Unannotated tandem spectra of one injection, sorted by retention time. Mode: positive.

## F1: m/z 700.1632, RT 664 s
117.0967=100; 447.2946=96; 460.3035=93; 679.4622=89; 505.3369=86; 621.4202=85; 433.2809=81; 402.2632=77
175.1381=76; 389.2546=75; 563.3800=74; 467.3130=74; 438.2914=73; 431.2829=72; 489.3251=71; 665.4467=71
491.3207=70; 409.2715=70; 607.4052=61; 496.3326=60; 375.2380=58; 518.3468=58; 549.3628=56; 380.2477=53
186.1299=50; 157.1278=50; 547.3633=44; 233.1790=44; 525.3539=42; 373.2417=40; 438.7941=39; 460.8043=39
99.0868=37; 115.0807=36; 371.2437=36

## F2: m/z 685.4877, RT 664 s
682.4662=100; 447.2957=73; 679.4616=65; 682.1341=64; 505.3373=59; 682.8024=59; 438.2910=57; 621.4211=52
409.2712=50; 563.3789=49; 467.3124=48; 389.2545=44; 117.0967=43; 496.3326=37; 175.1380=33; 683.1365=32
380.2495=31; 438.7950=28; 525.3544=27; 667.4572=26; 667.7946=26; 467.8112=23; 680.4646=22; 233.1783=22
682.2065=21; 186.1286=20; 525.8585=19; 622.4272=19; 554.3731=19; 99.0865=19; 496.8342=18; 506.3434=18
313.2033=17; 409.7717=17; 157.1274=16; 371.2429=16

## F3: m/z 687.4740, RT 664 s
687.4744=100; 447.2962=14; 438.2905=13; 409.2710=12; 467.3127=12; 679.4627=12; 621.4208=11; 505.3368=11
389.2535=11; 496.3325=10; 563.3788=9; 380.2500=8; 525.3541=7; 667.4578=7; 117.0970=7; 667.7904=7
175.1379=6; 496.8358=6; 467.8145=5; 438.7935=5; 409.7723=5; 186.1291=5; 351.2302=5; 680.4628=5
371.2440=5; 331.2138=5; 554.3736=4; 668.1257=4; 157.1093=4; 583.3981=4; 313.2023=4; 622.4232=4
233.1796=4; 380.7523=4; 525.8583=4; 157.1259=3

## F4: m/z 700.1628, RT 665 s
117.0967=100; 447.2951=91; 431.2823=88; 505.3369=85; 433.2800=85; 679.4608=83; 621.4207=80; 460.3044=80
489.3245=79; 665.4453=77; 175.1378=76; 563.3776=75; 491.3199=74; 389.2544=73; 438.2917=73; 607.4030=72
549.3625=71; 467.3119=69; 409.2695=63; 375.2385=58; 402.2632=57; 518.3456=53; 496.3331=48; 380.2500=47
547.3655=46; 233.1795=46; 157.1266=44; 696.9626=43; 438.7932=41; 467.8139=39; 373.2415=39; 525.3535=39
99.0864=37; 460.8047=36

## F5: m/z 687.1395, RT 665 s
687.1393=100; 447.2957=9; 679.4598=8; 438.2912=8; 467.3110=8; 621.4200=7; 505.3360=7; 563.3779=7
389.2533=7; 409.2705=7; 496.3333=6; 380.2484=5; 117.0966=5; 525.3539=4; 175.1384=4; 496.8343=4
438.7921=4; 467.8130=3; 680.4645=3; 409.7725=3; 554.3749=3; 622.4221=3; 186.1292=3; 351.2282=3
667.4595=2; 233.1796=2; 380.7534=2; 371.2433=2; 525.8574=2; 313.2022=2; 448.2983=2; 429.2847=2
667.7913=2; 331.2117=2; 583.3944=2; 157.1096=2

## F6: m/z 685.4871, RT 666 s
447.2949=100; 679.4606=97; 505.3362=91; 621.4204=78; 563.3778=75; 389.2538=73; 467.3121=71; 438.2902=68
409.2701=64; 117.0965=61; 682.4652=56; 496.3319=56; 380.2496=52; 175.1376=49; 525.3531=41; 554.3735=34
438.7935=34; 682.1330=32; 233.1794=32; 467.8127=32; 680.4627=31; 496.8347=30; 409.7714=28; 622.4231=28
186.1284=28; 331.2136=25; 371.2431=25; 682.8017=25; 448.2998=24; 313.2032=24; 525.8549=24; 506.3391=23
157.1269=23; 157.1090=22; 564.3805=22; 351.2285=21

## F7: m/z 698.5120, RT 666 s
447.2956=100; 679.4615=93; 438.2905=90; 433.2802=90; 665.4469=88; 489.3231=88; 389.2542=85; 460.3040=85
431.2836=84; 696.7137=78; 621.4188=77; 505.3376=76; 491.3217=75; 117.0964=74; 467.3110=73; 409.2697=69
518.3464=67; 549.3617=66; 563.3765=66; 402.2633=65; 175.1383=62; 496.3303=61; 607.4050=60; 375.2392=59
380.2490=56; 696.9631=56; 525.3534=54; 547.3662=46; 373.2411=45; 696.4627=43; 233.1793=40; 460.8037=40
438.7934=40; 409.7728=39; 489.8288=38; 467.8133=37

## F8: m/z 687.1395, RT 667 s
687.1395=100; 447.2957=9; 679.4617=8; 505.3369=8; 438.2909=8; 467.3114=7; 621.4189=7; 563.3778=7
389.2538=6; 409.2705=6; 496.3323=6; 380.2493=6; 525.3527=5; 117.0965=4; 467.8145=4; 680.4637=4
175.1379=3; 438.7938=3; 496.8361=3; 409.7730=3; 554.3739=3; 186.1290=3; 313.2024=3; 351.2285=3
371.2440=3; 525.8539=2; 622.4231=2; 331.2122=2; 233.1790=2; 506.3395=2; 564.3812=2; 448.2987=2
380.7520=2; 583.3932=2; 157.1090=2; 157.1266=2

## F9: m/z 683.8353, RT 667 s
447.2959=100; 679.4617=95; 467.3120=85; 505.3364=82; 621.4204=80; 438.2906=78; 409.2701=75; 496.3325=70
563.3776=67; 389.2532=66; 380.2487=57; 117.0967=56; 525.3547=48; 175.1377=46; 467.8127=39; 438.7911=38
496.8338=37; 554.3739=34; 680.4637=31; 409.7720=30; 351.2280=30; 313.2029=29; 233.1785=29; 371.2439=27
331.2119=27; 186.1287=25; 682.1362=25; 525.8549=24; 622.4235=24; 380.7499=23; 448.3004=22; 583.3940=22
157.1099=22; 506.3380=22; 564.3809=21; 554.8759=21

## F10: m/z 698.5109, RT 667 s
460.3045=100; 447.2953=93; 679.4609=85; 117.0964=84; 467.3120=83; 431.2832=83; 433.2796=76; 621.4183=74
696.7123=74; 489.3227=74; 409.2704=73; 665.4463=72; 402.2628=72; 505.3354=72; 563.3780=70; 696.9628=70
438.2897=69; 389.2544=68; 491.3202=66; 496.3314=61; 375.2381=61; 175.1377=60; 607.4024=60; 518.3459=57
549.3621=56; 373.2412=52; 696.4616=52; 380.2491=50; 525.3525=50; 547.3640=45; 460.8072=39; 157.1268=39
233.1786=37; 554.3739=36; 467.8148=35; 489.8275=35

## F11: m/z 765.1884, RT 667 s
765.1882=100; 468.3033=5; 117.0962=4; 447.2935=4; 497.3245=4; 679.4630=4; 526.3439=4; 175.1383=4
505.3344=4; 467.3094=4; 563.3790=4; 621.4191=3; 737.5020=3; 439.2833=3; 438.2910=3; 389.2530=3
410.2616=3; 409.2712=3; 233.1798=3; 526.8479=3; 157.1268=3; 380.2495=3; 739.4857=3; 555.3642=3
496.3272=3; 99.0861=3; 584.3850=2; 381.2397=2; 115.0813=2; 391.2321=2; 449.2753=2; 525.3545=2
623.3987=2; 555.8640=2; 497.8246=2; 681.4459=2

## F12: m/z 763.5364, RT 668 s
117.0966=100; 175.1374=74; 497.3218=72; 438.2894=69; 447.2961=68; 737.5008=65; 439.2809=65; 505.3362=65
621.4181=64; 468.3034=64; 467.3131=63; 563.3774=63; 679.4619=59; 526.3463=57; 555.3656=55; 739.4825=54
157.1274=53; 389.2539=50; 409.2695=49; 233.1785=49; 99.0862=49; 410.2570=48; 496.3328=47; 760.1760=47
87.0503=44; 584.3820=43; 681.4399=42; 623.4017=42; 468.8043=41; 391.2315=40; 449.2762=39; 186.1298=39
380.2477=38; 759.8430=37; 525.3502=36; 381.2375=35

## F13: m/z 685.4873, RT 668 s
679.4620=100; 447.2954=98; 621.4196=88; 563.3783=85; 505.3366=81; 438.2912=76; 389.2542=72; 467.3107=72
409.2707=67; 496.3329=61; 117.0967=58; 380.2489=52; 175.1380=47; 525.3550=44; 467.8138=40; 680.4658=37
496.8351=34; 438.7933=33; 409.7715=32; 554.3746=31; 186.1292=30; 622.4236=30; 448.2986=26; 313.2024=25
233.1790=25; 525.8557=25; 371.2435=24; 331.2124=24; 157.1271=24; 506.3402=23; 157.1089=23; 564.3824=23
351.2282=22; 583.3956=21; 99.0866=21; 380.7523=20

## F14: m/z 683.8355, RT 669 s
447.2955=100; 679.4612=99; 438.2914=93; 505.3367=92; 621.4193=87; 409.2713=84; 389.2539=82; 467.3112=80
563.3775=79; 496.3326=75; 380.2495=57; 525.3532=55; 117.0967=53; 438.7934=47; 175.1380=44; 467.8131=42
680.4644=40; 554.3752=39; 496.8340=37; 409.7726=33; 313.2021=31; 186.1293=30; 157.1091=30; 351.2287=29
233.1793=28; 525.8553=27; 371.2441=27; 331.2136=26; 564.3818=25; 448.2994=24; 506.3407=24; 157.1263=23
380.7508=23; 622.4241=23; 554.8774=20; 681.4650=20

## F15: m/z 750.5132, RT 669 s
750.5139=100; 117.0967=5; 475.3090=5; 737.5035=4; 446.2889=4; 679.4612=4; 409.2699=4; 496.3331=4
447.2946=4; 175.1382=4; 417.2694=4; 504.3301=3; 438.2922=3; 467.3127=3; 563.3795=3; 562.3722=3
505.3361=3; 621.4176=3; 405.2488=3; 389.2542=3; 533.3498=3; 695.4536=3; 157.1275=3; 475.8101=2
186.1282=2; 388.2467=2; 463.2903=2; 591.3918=2; 637.4158=2; 701.4799=2; 521.3307=2; 460.3024=2
431.2836=2; 233.1802=2; 525.3524=2; 99.0861=2

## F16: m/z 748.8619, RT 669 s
117.0969=100; 447.2945=81; 175.1378=69; 737.5008=69; 505.3350=67; 504.3290=65; 679.4597=62; 621.4205=60
446.2899=59; 563.3755=57; 475.3087=57; 438.2916=54; 405.2499=49; 496.3322=48; 389.2541=46; 99.0868=46
417.2685=45; 533.3508=45; 463.2900=43; 233.1784=42; 637.4143=41; 701.8153=39; 115.0807=38; 695.4545=38
409.2692=38; 467.3121=38; 745.5029=36; 562.3729=36; 579.3723=35; 591.3942=34; 380.2480=33; 521.3348=33
186.1285=33; 745.8418=31; 388.2459=31; 525.3547=30

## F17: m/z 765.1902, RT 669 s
765.1891=100; 679.4590=4; 497.3235=4; 447.2961=4; 563.3767=4; 439.2802=4; 621.4201=4; 737.5011=4
175.1380=4; 526.3441=4; 438.2905=4; 555.3634=3; 468.3011=3; 505.3362=3; 117.0961=3; 467.3107=3
410.2606=3; 739.4810=3; 381.2384=3; 525.3497=3; 389.2528=3; 409.2698=3; 157.1274=3; 584.3867=3
449.2764=3; 681.4427=3; 496.3292=3; 99.0863=2; 439.7833=2; 623.3979=2; 468.8043=2; 391.2309=2
186.1301=2; 409.7708=2; 380.2482=2; 496.8333=2

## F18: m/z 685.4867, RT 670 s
679.4614=100; 447.2949=97; 621.4196=89; 505.3364=88; 563.3767=73; 389.2531=71; 409.2695=68; 467.3116=67
438.2907=66; 496.3316=59; 117.0965=57; 380.2489=51; 175.1374=45; 525.3517=44; 680.4637=38; 438.7910=35
467.8116=34; 496.8355=34; 554.3733=34; 622.4233=30; 313.2018=29; 186.1289=27; 409.7717=27; 331.2121=26
351.2274=26; 525.8546=26; 448.2983=25; 564.3812=25; 506.3399=25; 371.2429=24; 233.1794=22; 157.1274=22
583.3936=22; 380.7518=19; 99.0859=19; 157.1091=18

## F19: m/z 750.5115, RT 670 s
750.5125=100; 504.3291=5; 117.0965=4; 475.3097=4; 447.2950=4; 409.2689=4; 505.3358=4; 563.3775=4
446.2896=4; 737.5014=4; 679.4625=3; 533.3496=3; 621.4200=3; 438.2902=3; 467.3119=3; 417.2670=3
175.1376=3; 496.3307=3; 695.4550=3; 463.2885=3; 562.3713=3; 157.1274=3; 388.2471=3; 504.8331=3
186.1292=3; 405.2476=3; 637.4146=3; 99.0859=2; 389.2523=2; 525.3557=2; 521.3300=2; 380.2496=2
482.3193=2; 475.8101=2; 446.7909=2; 591.3934=2

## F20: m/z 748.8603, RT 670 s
117.0963=100; 446.2886=87; 737.5026=81; 504.3290=76; 447.2944=76; 679.4618=76; 475.3105=74; 175.1375=72
505.3354=68; 621.4214=67; 157.1277=66; 563.3793=64; 637.4138=60; 417.2665=57; 389.2538=55; 438.2900=55
533.3467=55; 695.4548=55; 467.3113=54; 233.1790=54; 463.2888=53; 405.2490=52; 496.3338=52; 562.3699=51
409.2700=50; 99.0863=45; 521.3304=42; 186.1285=42; 579.3730=40; 701.8134=38; 388.2462=37; 380.2481=37
115.0810=36; 620.4122=36; 525.3555=35; 347.2066=34

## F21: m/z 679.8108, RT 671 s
447.2955=100; 505.3365=87; 389.2534=75; 563.3768=72; 117.0965=69; 621.4199=67; 438.2898=60; 467.3102=60
175.1374=57; 409.2696=54; 496.3325=45; 380.2492=42; 525.3510=35; 233.1790=34; 186.1289=28; 157.1270=26
313.2030=24; 99.0869=24; 115.0811=22; 409.7730=22; 331.2126=22; 438.7941=21; 351.2282=21; 429.2841=21
467.8145=21; 622.4213=21; 371.2446=21; 157.1098=20; 448.2981=20; 87.0503=19; 554.3757=18; 496.8337=18
564.3827=17; 108.0914=17; 506.3378=17; 677.4124=15

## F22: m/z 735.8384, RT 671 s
735.8375=100; 117.0966=5; 438.2890=5; 687.1387=5; 447.2951=5; 424.2751=5; 482.3174=5; 395.2528=5
453.2968=4; 709.4708=4; 409.2689=4; 467.3136=4; 563.3776=4; 679.4604=4; 686.8062=4; 540.3568=4
389.2525=4; 621.4183=4; 505.3358=3; 511.3349=3; 175.1374=3; 419.2640=3; 651.4276=3; 477.3039=3
687.4725=3; 99.0867=3; 593.3859=3; 482.8185=3; 380.2493=3; 496.3298=3; 361.2232=2; 453.7993=2
511.8374=2; 366.2329=2; 569.3813=2; 409.7722=2

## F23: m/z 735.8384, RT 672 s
735.8386=100; 453.2966=6; 117.0963=6; 447.2958=5; 482.3177=5; 424.2768=5; 409.2707=5; 687.1383=5
679.4605=5; 438.2914=4; 511.3386=4; 467.3125=4; 505.3365=4; 389.2540=4; 563.3778=4; 477.3055=4
621.4219=4; 419.2634=4; 496.3336=4; 540.3572=4; 395.2536=4; 709.4711=4; 175.1378=3; 651.4314=3
525.3555=3; 453.7981=3; 687.4718=3; 686.8049=3; 593.3876=3; 535.3450=3; 380.2515=3; 467.8142=3
157.1277=3; 361.2233=2; 482.8189=2; 99.0861=2

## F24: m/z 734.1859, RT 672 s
117.0961=100; 686.8054=95; 687.1367=95; 482.3188=94; 424.2760=91; 175.1383=89; 505.3374=86; 679.4633=86
447.2953=83; 709.4717=74; 419.2650=73; 389.2535=71; 621.4203=68; 438.2918=68; 467.3109=68; 563.3776=67
540.3591=63; 453.2954=63; 496.3311=62; 651.4310=61; 477.3047=61; 395.2546=61; 409.2704=60; 157.1282=59
687.4733=59; 511.3376=56; 233.1790=56; 593.3876=51; 535.3483=50; 731.1650=49; 361.2211=47; 525.3535=45
380.2494=43; 453.8002=43; 569.3760=42; 424.7773=41

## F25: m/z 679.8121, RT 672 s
447.2951=100; 505.3369=92; 621.4208=79; 563.3776=76; 389.2532=71; 438.2910=69; 117.0970=64; 467.3131=56
409.2696=53; 175.1375=52; 496.3333=48; 380.2500=47; 525.3527=37; 233.1776=36; 186.1285=29; 115.0810=28
157.1270=27; 351.2289=26; 467.8135=26; 554.3736=26; 313.2029=25; 331.2121=24; 157.1107=24; 99.0863=24
438.7917=23; 371.2425=22; 506.3399=21; 622.4244=21; 496.8367=20; 108.0919=19; 87.0508=18; 429.2862=18
409.7734=18; 564.3799=18; 525.8531=16; 448.2983=15

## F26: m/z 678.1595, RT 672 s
674.7008=100; 674.9529=95; 447.2953=82; 505.3356=68; 438.2911=66; 467.3116=61; 409.2699=59; 117.0965=59
380.2498=57; 496.3321=56; 389.2534=51; 675.2010=51; 175.1384=48; 563.3797=43; 621.4208=41; 157.1265=32
233.1786=30; 525.3560=29; 351.2284=26; 313.2005=25; 409.7720=25; 675.4521=24; 496.8350=23; 674.4485=23
108.0916=22; 438.7923=22; 186.1286=21; 467.8127=21; 331.2132=20; 554.3733=20; 371.2438=19; 87.0502=19
448.3002=17; 525.8586=17; 99.0862=17; 583.3965=15

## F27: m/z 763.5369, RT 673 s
468.3023=100; 117.0964=98; 175.1364=96; 447.2964=86; 737.5045=77; 563.3779=73; 409.2719=69; 467.3082=67
438.2878=66; 389.2538=64; 526.3436=63; 99.0863=61; 449.2745=58; 621.4152=57; 439.2821=56; 505.3314=56
681.4388=54; 555.3665=54; 497.3253=53; 410.2621=52; 679.4584=50; 584.3837=49; 687.1433=48; 391.2333=48
380.2505=48; 739.4825=47; 233.1783=43; 115.0802=43; 623.4001=43; 525.3510=42; 157.1275=42; 333.1916=40
565.3634=39; 760.1859=38; 554.3704=38; 496.3249=36

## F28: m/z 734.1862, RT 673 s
679.4644=100; 117.0970=99; 447.2964=97; 709.4731=91; 482.3188=91; 175.1382=90; 505.3376=89; 453.2957=87
424.2764=86; 419.2646=82; 621.4222=80; 496.3337=79; 563.3797=77; 651.4305=77; 438.2909=74; 687.1414=72
686.8044=70; 540.3596=69; 511.3385=67; 467.3134=67; 389.2541=66; 409.2709=66; 99.0862=64; 477.3056=64
535.3467=58; 380.2512=58; 395.2571=57; 233.1797=56; 593.3863=56; 482.8209=54; 157.1270=53; 687.4737=50
361.2234=47; 525.3557=47; 453.7995=45; 366.2327=43

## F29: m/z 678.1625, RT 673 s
674.7015=100; 674.9539=88; 447.2957=74; 675.2006=70; 438.2927=63; 505.3373=59; 409.2714=52; 389.2551=51
467.3126=50; 117.0962=50; 563.3787=46; 621.4201=46; 496.3319=40; 380.2514=39; 175.1385=39; 525.3551=36
675.4516=33; 467.8158=27; 409.7732=26; 351.2281=25; 313.2028=25; 496.8379=23; 438.7968=23; 186.1303=21
157.1278=21; 554.3760=21; 233.1783=20; 525.8535=18; 371.2451=17; 674.4504=17; 331.2146=16; 87.0499=16
429.2860=16; 506.3434=15; 583.3959=14; 115.0800=13

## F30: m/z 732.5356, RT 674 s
117.0968=100; 482.3172=100; 511.3390=94; 424.2772=92; 453.2957=88; 447.2956=84; 709.4731=81; 389.2548=79
505.3379=79; 679.4609=77; 419.2633=77; 621.4215=77; 438.2916=77; 467.3119=75; 409.2707=73; 175.1378=73
496.3336=72; 395.2563=69; 563.3802=69; 651.4302=65; 477.3073=61; 686.8060=60; 540.3580=58; 687.1396=58
525.3572=55; 157.1279=54; 380.2508=52; 593.3890=52; 569.3807=51; 99.0863=49; 233.1799=47; 535.3471=46
540.8619=46; 453.7988=45; 361.2247=45; 511.8407=44

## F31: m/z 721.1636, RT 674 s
721.1638=100; 701.4819=9; 701.8160=8; 679.4641=6; 117.0964=5; 518.3458=5; 175.1369=5; 438.2933=5
621.4219=5; 380.2485=5; 447.2957=5; 496.3315=5; 433.2800=5; 431.2821=4; 563.3782=4; 389.2536=4
489.3239=4; 702.1483=4; 460.3053=4; 467.3151=4; 665.4467=4; 491.3217=4; 505.3375=4; 489.8273=3
375.2390=3; 373.2437=3; 409.2741=3; 157.1268=3; 402.2634=3; 525.3536=3; 547.3607=3; 460.8041=3
467.8147=3; 718.7285=3; 186.1290=3; 607.4025=3

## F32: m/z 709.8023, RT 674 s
687.1404=100; 686.8065=85; 706.4873=66; 687.4747=62; 706.8215=48; 706.1528=46; 687.8104=36; 707.1545=22
707.4809=13; 688.1448=13; 707.7256=9; 707.9679=8; 708.2225=5; 707.8258=3; 688.4790=3

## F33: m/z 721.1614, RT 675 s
721.1628=100; 409.2696=6; 447.2964=6; 431.2813=6; 117.0963=6; 489.3250=6; 467.3124=5; 701.4821=5
438.2911=5; 701.8158=5; 460.3043=5; 175.1380=5; 433.2802=5; 679.4630=5; 505.3368=4; 518.3445=4
402.2627=4; 563.3768=4; 621.4214=4; 438.7938=4; 431.7842=4; 380.2482=4; 496.3350=4; 491.3195=3
375.2361=3; 547.3653=3; 389.2525=3; 665.4454=3; 157.1272=3; 373.2432=3; 525.3531=3; 607.4033=3
549.3624=2; 489.8279=2; 233.1784=2; 460.8048=2

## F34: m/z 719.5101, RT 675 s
117.0964=100; 716.4905=95; 716.1570=81; 438.2930=81; 621.4205=74; 505.3354=71; 460.3028=70; 716.8264=69
447.2941=68; 467.3122=66; 679.4611=65; 489.3255=64; 402.2638=62; 665.4449=60; 433.2800=60; 389.2555=60
431.2819=59; 518.3454=59; 175.1387=56; 409.2688=56; 607.4068=55; 563.3769=53; 380.2502=50; 491.3204=49
99.0864=49; 157.1273=48; 375.2393=47; 701.4773=45; 489.8261=45; 115.0803=45; 373.2389=45; 496.3309=44
233.1788=39; 438.7952=38; 717.1595=38; 549.3660=37

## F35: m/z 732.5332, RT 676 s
117.0968=100; 453.2962=87; 482.3178=87; 424.2766=82; 438.2898=82; 505.3380=76; 447.2941=76; 511.3364=72
419.2635=72; 395.2542=71; 679.4630=71; 175.1380=66; 621.4166=64; 563.3782=62; 496.3328=61; 709.4707=61
467.3117=60; 389.2535=60; 535.3441=57; 409.2705=57; 540.3589=56; 380.2486=54; 593.3892=53; 477.3068=50
651.4304=50; 511.8374=50; 687.1406=48; 361.2239=48; 569.3823=46; 424.7764=45; 525.3532=44; 706.4893=43
453.7971=41; 540.8604=40; 233.1787=40; 157.1268=40

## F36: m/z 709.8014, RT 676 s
706.4871=100; 706.8218=82; 706.1526=68; 687.1394=68; 686.8054=62; 687.4731=44; 707.1561=38; 687.8060=23
707.4844=14; 707.7227=10; 688.1407=7; 707.9720=5; 707.8217=4; 688.4769=3

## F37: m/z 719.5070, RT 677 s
175.1372=100; 117.0964=94; 679.4631=94; 460.3029=93; 433.2774=92; 409.2688=90; 447.2946=88; 505.3326=88
621.4161=88; 467.3092=85; 431.2811=84; 438.2904=83; 665.4448=78; 563.3752=78; 489.3247=77; 491.3203=72
549.3619=72; 518.3446=70; 389.2543=68; 380.2501=66; 375.2377=63; 496.3315=62; 402.2603=62; 467.8122=58
607.4021=58; 186.1282=57; 525.3516=56; 716.4877=55; 547.3638=51; 233.1783=48; 554.3725=46; 373.2411=45
157.1268=44; 460.8054=43; 438.7951=41; 496.8354=38

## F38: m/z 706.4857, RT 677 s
706.4854=100; 687.1385=35; 686.8022=31; 687.4738=18; 409.2682=9; 438.2902=9; 447.2950=9; 687.8066=9
467.3123=9; 505.3363=8; 563.3760=8; 703.4774=8; 496.3312=8; 679.4595=8; 621.4166=7; 380.2479=7
389.2523=7; 703.2246=6; 117.0963=5; 525.3549=5; 175.1385=5; 467.8113=4; 496.8345=4; 438.7906=4
554.3749=4; 703.7265=4; 702.8156=3; 409.7693=3; 525.8541=3; 157.1090=3; 313.2024=3; 622.4216=3
233.1779=3; 371.2450=3; 583.3973=3; 702.9758=3

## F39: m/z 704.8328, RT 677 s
701.8138=100; 701.4789=60; 702.1476=57; 686.8030=34; 687.1385=29; 702.4819=29; 703.2231=17; 447.2945=16
679.4586=13; 687.4703=13; 702.8173=12; 505.3352=12; 621.4183=12; 438.2912=12; 563.3757=12; 467.3098=11
389.2522=11; 117.0965=11; 409.2689=10; 702.9730=10; 175.1373=9; 496.3318=9; 380.2467=9; 525.3509=8
438.7929=7; 467.8101=6; 409.7719=6; 554.3743=6; 186.1297=5; 115.0800=5; 554.8751=5; 233.1773=5
525.8535=5; 583.3915=5; 157.1263=5; 680.4606=5

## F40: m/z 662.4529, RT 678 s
660.1870=100; 117.0962=98; 133.0888=97; 403.2550=96; 175.1360=92; 439.2790=86; 533.3423=85; 660.4420=81
467.3083=77; 555.8632=72; 432.2720=72; 541.3522=71; 157.1278=71; 562.3699=71; 417.2695=70; 497.3224=70
504.3282=67; 447.2822=67; 475.3102=66; 446.2886=66; 490.3150=65; 563.3740=64; 659.9374=63; 388.2403=63
505.3282=63; 595.3642=61; 461.2925=60; 584.3780=59; 389.2496=58; 374.2335=58; 482.3173=57; 592.3815=57
613.4022=56; 115.0820=56; 226.9563=55; 555.3586=55

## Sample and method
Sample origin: Mus musculus
Acquired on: impact
Study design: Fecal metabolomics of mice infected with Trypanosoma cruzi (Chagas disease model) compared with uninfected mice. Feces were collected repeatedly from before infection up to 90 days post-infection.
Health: healthy
Latitude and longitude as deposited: 32.84 N, 117.26 W
Treatment: uninfected control
Infection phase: post
Method: LC-MS C18 positive ESI, maXis Impact
Extract: 50% methanol
Time: day 14 post-infection
Material: feces
Tags: Chagas, fecal, Trypanosoma cruzi
MassIVE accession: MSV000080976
